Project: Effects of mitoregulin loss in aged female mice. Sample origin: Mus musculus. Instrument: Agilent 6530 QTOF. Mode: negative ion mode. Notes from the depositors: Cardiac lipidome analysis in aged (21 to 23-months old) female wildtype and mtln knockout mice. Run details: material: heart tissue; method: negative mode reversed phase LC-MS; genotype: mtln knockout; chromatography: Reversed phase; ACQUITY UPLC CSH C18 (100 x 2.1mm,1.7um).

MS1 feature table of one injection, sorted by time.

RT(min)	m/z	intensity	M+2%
0.14	352.7	2.8e2	-
0.40	150.0	2.6e2	-
0.59	352.7	2.8e2	-
0.73	330.0	4.6e2	-
0.77	256.0	3.1e2	-
0.78	196.9	5.3e2	-
0.78	293.0	3.9e2	-
0.78	248.0	3.6e2	-
0.79	206.1	5.1e2	-
0.79	129.0	4.8e2	-
0.79	222.1	3.3e2	-
0.80	164.1	4.6e2	-
0.80	812.5	4.6e2	-
0.80	189.1	4.2e2	-
0.80	242.1	3.6e2	-
0.80	241.1	3.6e2	-
0.80	583.4	3.4e2	-
0.80	273.1	3.1e2	-
0.80	287.0	3.1e2	-
0.80	239.1	2.4e2	-
0.82	173.0	4.6e2	-
0.82	209.1	4.5e2	-
0.82	157.0	3.8e2	-
0.82	208.0	3.8e2	-
0.82	283.0	3.7e2	-
0.82	253.1	3.1e2	-
0.82	201.0	2.9e2	-
0.83	386.1	3.8e2	-
0.83	119.0	2.8e2	-
0.84	1095.7	5.9e2	-
0.84	137.0	3.7e2	-
0.84	263.0	3.5e2	-
0.84	387.2	3.4e2	-
0.85	490.2	4.2e2	-
0.88	326.1	3.9e2	-
0.89	121.0	5.7e2	-
0.89	333.1	3.2e2	-
0.89	508.2	2.9e2	-
0.90	214.1	4.6e2	-
0.90	219.1	4.5e2	-
0.90	344.1	3.1e2	-
0.90	225.0	2.8e2	-
0.92	228.2	3.5e2	-
0.95	293.1	3.2e2	-
1.07	498.9	2.9e2	-
1.11	193.1	4.0e2	-
1.12	173.1	4.6e2	-
1.12	295.1	4.0e2	-
1.12	159.0	2.7e2	-
1.15	388.2	5.6e2	-
1.15	269.1	5.5e2	-
1.15	310.2	5.4e2	-
1.15	187.1	3.7e2	-
1.15	835.4	3.3e2	-
1.16	513.2	5.1e2	-
1.16	629.4	4.2e2	-
1.16	1378.9	4.1e2	-
1.16	228.2	3.7e2	-
1.16	282.2	3.3e2	-
1.17	253.1	4.6e2	-
1.17	125.0	3.8e2	-
1.17	503.2	2.9e2	-
1.17	1095.7	2.5e2	-
1.18	126.0	4.8e2	-
1.18	187.1	4.0e2	-
1.20	353.1	5.5e2	-
1.20	267.1	5.1e2	-
1.20	164.0	2.9e2	-
1.20	360.2	2.5e2	-
1.21	267.1	4.1e2	-
1.22	421.2	3.1e2	-
1.26	465.2	5.6e2	-
1.26	445.2	3.4e2	-
1.27	235.2	5.2e2	-
1.27	280.2	4.3e2	-
1.27	513.2	3.7e2	-
1.28	239.1	5.0e2	-
1.29	311.2	3.3e2	-
1.31	1493.9	2.9e2	-
1.36	535.2	3.6e2	-
1.37	333.1	5.7e2	-
1.39	313.2	4.3e2	-
1.39	295.1	3.4e2	-
1.44	430.3	3.4e2	-
1.44	457.3	3.4e2	-
1.44	215.2	2.9e2	-
1.46	467.3	5.7e2	-
1.46	414.3	3.1e2	-
1.48	484.3	3.9e2	-
1.50	317.2	5.2e2	-
1.50	581.3	3.5e2	-
1.61	434.2	2.7e2	-
1.65	386.2	5.0e2	-
1.65	537.1	2.8e2	-
1.66	629.0	5.0e2	-
1.67	507.3	4.8e2	-
1.69	577.1	3.4e2	-
1.76	318.7	4.8e2	-
1.76	233.2	4.0e2	-
1.79	241.2	4.6e2	-
1.79	538.3	2.9e2	-
1.84	269.2	3.3e2	-
1.85	295.2	3.4e2	-
1.86	500.3	3.4e2	-
1.89	221.2	3.8e2	-
1.98	362.2	3.3e2	-
2.02	307.1	3.1e2	-
2.04	367.2	3.5e2	-
2.12	388.3	4.1e2	-
2.13	509.3	3.6e2	-
2.13	295.2	3.5e2	-
2.13	377.3	2.9e2	-
2.14	339.2	5.4e2	-
2.14	279.2	4.3e2	-
2.24	377.3	3.1e2	-
2.27	297.2	2.8e2	-
2.29	591.3	3.4e2	-
2.33	623.3	4.2e2	-
2.34	649.3	3.2e2	-
2.34	150.0	2.4e2	-
2.39	1035.7	4.2e2	-
2.40	337.1	5.8e2	-
2.43	583.3	4.3e2	-
2.45	377.3	3.0e2	-
2.50	255.2	4.9e2	-
2.56	444.3	3.4e2	-
2.59	572.4	5.2e2	-
2.66	150.0	2.8e2	-
2.70	478.3	5.1e2	-
2.74	327.3	3.3e2	-
2.75	144.1	5.1e2	-
2.79	436.3	4.5e2	-
2.82	297.2	4.9e2	-
3.01	489.3	4.2e2	-
3.01	565.1	3.2e2	-
3.03	462.3	4.6e2	-
3.14	276.8	2.7e2	-
3.15	423.3	3.4e2	-
3.28	150.0	2.6e2	-
3.29	318.7	3.9e2	-
3.40	344.3	3.9e2	-
3.47	636.3	4.0e2	-
3.60	641.2	5.6e2	-
3.66	564.3	5.1e2	-
3.70	763.2	5.6e2	-
3.70	473.3	3.5e2	-
3.75	653.4	5.3e2	-
3.75	963.5	3.8e2	-
3.77	783.3	5.7e2	-
3.77	691.4	3.5e2	-
3.78	318.7	3.2e2	-
3.79	757.6	5.1e2	-
3.80	378.2	2.8e2	-
3.81	703.4	3.1e2	-
3.83	758.6	2.6e2	-
3.87	467.3	5.8e2	-
3.90	359.2	3.4e2	-
3.90	339.2	3.1e2	-
3.91	367.2	4.0e2	-
3.92	666.5	2.9e2	-
3.94	582.4	5.3e2	-
3.97	641.2	3.8e2	-
3.99	680.3	5.4e2	-
3.99	723.4	4.9e2	-
4.01	311.2	5.3e2	-
4.01	339.2	3.9e2	-
4.03	325.2	5.7e2	-
4.03	551.4	3.5e2	-
4.03	325.2	2.9e2	-
4.04	378.3	5.4e2	-
4.04	491.3	3.1e2	-
4.05	473.3	4.1e2	-
4.05	124.0	3.9e2	-
4.05	559.5	3.9e2	-
4.07	477.3	4.0e2	-
4.09	726.3	5.0e2	-
4.10	445.2	5.0e2	-
4.10	699.3	3.8e2	-
4.11	567.1	3.7e2	-
4.16	551.3	3.7e2	-
4.23	375.2	4.7e2	-
4.24	318.7	3.0e2	-
4.25	355.3	3.4e2	-
4.28	635.4	4.5e2	-
4.28	596.4	4.2e2	-
4.37	387.2	2.8e2	-
4.39	374.3	5.1e2	-
4.39	299.3	4.9e2	-
4.39	594.5	4.5e2	-
4.41	437.3	4.0e2	-
4.41	293.2	3.4e2	-
4.42	242.2	5.5e2	-
4.42	323.2	5.4e2	-
4.42	585.3	4.4e2	-
4.43	820.5	4.9e2	-
4.43	838.5	4.5e2	-
4.43	265.1	3.5e2	-
4.43	836.5	3.0e2	-
4.43	449.3	3.0e2	-
4.43	854.5	2.9e2	-
